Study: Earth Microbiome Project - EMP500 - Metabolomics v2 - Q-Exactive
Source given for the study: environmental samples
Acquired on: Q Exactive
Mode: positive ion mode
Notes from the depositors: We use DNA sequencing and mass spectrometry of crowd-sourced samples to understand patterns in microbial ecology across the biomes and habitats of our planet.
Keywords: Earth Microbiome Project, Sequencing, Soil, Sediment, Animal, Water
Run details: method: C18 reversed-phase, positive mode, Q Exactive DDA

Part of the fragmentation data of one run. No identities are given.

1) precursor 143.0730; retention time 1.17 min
78.9973 (6), 97.0077 (22), 102.0131 (6), 120.0235 (100), 143.0730 (19)

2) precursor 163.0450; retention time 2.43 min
105.0335 (100), 116.9659 (5), 139.9822 (7), 148.0215 (41), 163.0452 (40)

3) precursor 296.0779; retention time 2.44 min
108.0559 (4), 112.9979 (4), 120.0445 (15), 195.0503 (10), 256.8098 (4), 296.0771 (100)

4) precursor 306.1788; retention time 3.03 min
64.9381 (1), 288.1669 (2), 288.1958 (12), 306.1780 (100)

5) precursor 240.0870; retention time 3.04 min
194.1729 (3), 222.1685 (35), 240.0870 (100)

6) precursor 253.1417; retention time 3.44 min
54.9934 (7), 156.1327 (8), 192.9139 (9), 207.1849 (10), 211.0754 (9), 235.1812 (91), 253.1415 (100)

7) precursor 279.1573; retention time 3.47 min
67.0546 (6), 81.0702 (13), 86.0965 (7), 95.0642 (6), 95.0857 (9), 113.1096 (6), 149.0235 (16), 204.0439 (7), 279.1564 (100)

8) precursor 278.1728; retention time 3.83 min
260.2002 (23), 278.1730 (100)

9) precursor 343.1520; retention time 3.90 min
123.8624 (6), 225.1840 (6), 343.1516 (100)

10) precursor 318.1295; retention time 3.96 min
55.0547 (3), 69.0702 (8), 81.0700 (3), 83.0857 (6), 95.0856 (5), 97.1010 (9), 98.1046 (9), 111.1166 (4), 247.2329 (5), 265.2459 (4), 318.1294 (100)

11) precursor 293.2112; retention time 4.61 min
67.0546 (34), 81.0701 (23), 93.0700 (24), 95.0492 (17), 95.0856 (34), 107.0856 (19), 109.1013 (100), 119.0856 (39), 121.1013 (22), 133.1013 (18), 137.0962 (37), 151.1119 (20), 275.2005 (51), 293.2090 (79)

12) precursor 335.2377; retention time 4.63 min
85.0649 (8), 95.0856 (12), 119.0857 (8), 183.1172 (11), 199.1477 (8), 209.1325 (100), 223.1481 (10), 227.1432 (67), 235.1482 (21), 253.1587 (28), 261.1640 (9), 291.2109 (10), 317.2272 (73), 335.2338 (99)

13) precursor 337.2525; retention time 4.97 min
85.0649 (6), 155.0857 (4), 157.1011 (5), 171.1166 (5), 183.1170 (6), 199.1479 (5), 209.1324 (100), 211.1484 (5), 223.1483 (8), 227.1431 (52), 237.1643 (5), 293.2269 (6), 319.2423 (60), 337.2503 (56)

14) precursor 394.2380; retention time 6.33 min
88.0393 (11), 91.0542 (100), 107.0492 (14), 116.1067 (8), 117.0698 (13), 130.0649 (11), 131.0728 (7), 144.1018 (20), 145.0646 (9), 160.0755 (10), 205.1010 (22), 222.1279 (28), 294.6818 (9), 376.2271 (18)

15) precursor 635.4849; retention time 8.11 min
317.2082 (11), 323.2543 (17), 335.2193 (100), 635.4880 (67)

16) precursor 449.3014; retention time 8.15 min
56.9557 (4), 95.0856 (5), 120.8825 (5), 158.0990 (5), 167.0681 (19), 353.7283 (7), 449.3035 (100)

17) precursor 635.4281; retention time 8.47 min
221.1141 (5), 269.1115 (5), 323.2549 (8), 335.2188 (18), 339.1921 (5), 353.2297 (100), 357.1991 (5), 438.4319 (4)

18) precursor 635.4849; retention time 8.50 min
53.0198 (5), 132.0050 (6), 169.1994 (6), 195.0978 (8), 213.2619 (7), 217.0818 (10), 269.1122 (15), 335.2198 (19), 339.1934 (8), 351.2137 (8), 353.2295 (78), 454.6695 (6), 526.6183 (6), 635.4926 (100)

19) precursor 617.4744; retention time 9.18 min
53.0444 (5), 67.9677 (5), 160.9088 (7), 171.8183 (5), 317.2094 (13), 319.2247 (10), 321.2398 (25), 335.2192 (100), 617.4752 (89)

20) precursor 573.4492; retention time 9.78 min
291.1932 (79), 291.2236 (7), 319.2250 (15), 573.4485 (100)

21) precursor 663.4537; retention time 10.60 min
57.0704 (18), 258.1642 (6), 327.0784 (16), 357.4282 (8), 383.1409 (57), 412.4782 (7), 439.2025 (49), 495.2648 (100), 551.3263 (35), 607.3894 (17)

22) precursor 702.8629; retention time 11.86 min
90.9767 (43), 158.9640 (51), 226.9515 (100), 294.9381 (5), 362.9269 (12)

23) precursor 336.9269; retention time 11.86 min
64.9778 (100), 200.9523 (15)

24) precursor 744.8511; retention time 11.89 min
64.9778 (44), 67.9630 (5), 72.0579 (5), 74.1083 (6), 156.1676 (5), 200.9520 (100), 289.7348 (6), 336.9270 (24), 592.9877 (7)

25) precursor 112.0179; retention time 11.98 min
70.9421 (100), 88.0043 (5), 88.9524 (72), 89.0020 (95), 98.0072 (47), 106.9629 (21)

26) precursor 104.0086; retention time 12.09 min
60.9869 (5), 62.9295 (41), 78.9972 (14), 97.0076 (100), 99.0033 (7)

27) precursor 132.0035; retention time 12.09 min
62.9294 (19), 72.9374 (100), 88.0043 (33), 89.0020 (15), 90.9032 (15), 90.9477 (69), 97.0095 (20), 98.0072 (8), 99.0033 (21), 108.9583 (23), 113.9637 (68), 115.9639 (5), 121.9661 (16), 122.0192 (38)

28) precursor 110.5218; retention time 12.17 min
77.9989 (13), 87.0041 (100), 88.0042 (13), 96.0093 (10), 97.0095 (8)
